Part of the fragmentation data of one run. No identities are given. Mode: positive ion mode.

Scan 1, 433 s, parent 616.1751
143.080 18
237.135 18
261.993 19
313.147 28
333.162 20
333.972 19
341.996 20
410.868 19
416.925 21
435.923 22
448.955 20
449.094 19
481.878 20
498.144 28
538.482 20
555.156 20
557.162 371
558.165 183
559.170 41
559.992 20
614.182 70
616.174 999

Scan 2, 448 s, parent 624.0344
393.971 32
477.990 53
540.006 118
558.015 55
622.029 999

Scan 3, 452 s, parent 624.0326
393.973 33
475.992 39
477.987 53
540.006 102
558.018 46
622.030 999
624.031 40

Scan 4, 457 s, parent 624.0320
475.992 43
477.991 39
540.005 114
558.016 51
622.029 999
624.028 33

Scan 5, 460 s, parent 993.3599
120.081 999
129.103 558
136.075 838
171.111 495
183.150 533
185.128 243
211.143 306
244.092 329
263.103 237
284.200 289
314.112 514
315.131 397
326.168 722
343.193 229
454.225 291
574.317 483
704.378 321
737.376 391
850.463 250
852.467 310
963.537 458
964.553 248

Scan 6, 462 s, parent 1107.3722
120.081 857
136.075 934
157.133 362
183.149 601
185.132 377
211.144 414
244.093 386
284.197 438
286.121 320
287.131 371
314.119 632
315.125 869
326.169 999
454.229 738
525.273 365
574.318 329
737.383 694
738.380 414
850.460 704
963.548 601
1034.578 592
1035.592 383

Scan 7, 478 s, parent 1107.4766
104.111 283
120.081 735
136.075 396
171.109 286
183.147 388
233.167 633
244.091 740
258.105 415
284.192 467
290.082 308
315.125 481
326.170 518
428.211 386
574.320 371
575.316 357
737.383 999
738.392 313
850.458 608
963.551 681
964.538 386
1034.594 613
1035.579 379

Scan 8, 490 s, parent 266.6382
99.987 81
104.107 325
112.991 341
118.920 360
124.999 183
130.998 172
136.931 686
154.942 378
162.947 525
163.013 89
166.062 123
172.955 121
180.957 360
184.073 999
185.077 117
192.956 185
198.966 91
208.000 109
210.968 302
226.012 86
228.982 105
240.037 82

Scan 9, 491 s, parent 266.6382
86.098 77
104.106 432
112.992 284
118.920 306
125.002 268
131.000 101
135.922 102
136.930 682
154.942 287
162.946 535
163.010 80
163.953 80
166.063 135
172.954 178
180.956 385
184.073 999
185.078 139
192.957 395
198.969 167
210.968 94
228.976 124
240.029 77

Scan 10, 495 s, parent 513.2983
104.106 237
146.981 118
149.135 35
164.998 38
219.209 41
227.060 34
240.097 50
262.077 37
301.243 35
311.254 174
312.265 49
313.264 34
344.659 35
362.406 36
413.199 35
417.184 46
447.196 42
457.230 999
457.319 35
458.236 53
476.322 44
483.754 43

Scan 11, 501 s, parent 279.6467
98.985 196
104.104 348
112.990 413
124.999 549
128.990 186
136.930 400
149.011 191
162.947 345
166.061 233
167.998 183
178.094 175
179.038 196
180.958 416
181.026 254
184.073 999
195.106 175
198.971 217
210.965 222
235.931 186
240.098 246
246.062 178
253.973 180

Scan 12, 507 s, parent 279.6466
95.084 72
102.928 70
104.108 196
112.991 355
118.920 236
124.999 92
131.002 91
135.924 164
136.931 319
139.032 91
154.941 151
162.946 301
166.063 179
180.957 255
181.967 104
184.074 999
185.079 68
192.956 83
198.966 105
210.967 224
228.974 74
240.029 115

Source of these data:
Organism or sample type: Mus musculus
MS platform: maXis
Preparation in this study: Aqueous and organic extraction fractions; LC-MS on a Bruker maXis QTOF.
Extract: aqueous
Project: Mouse dataset
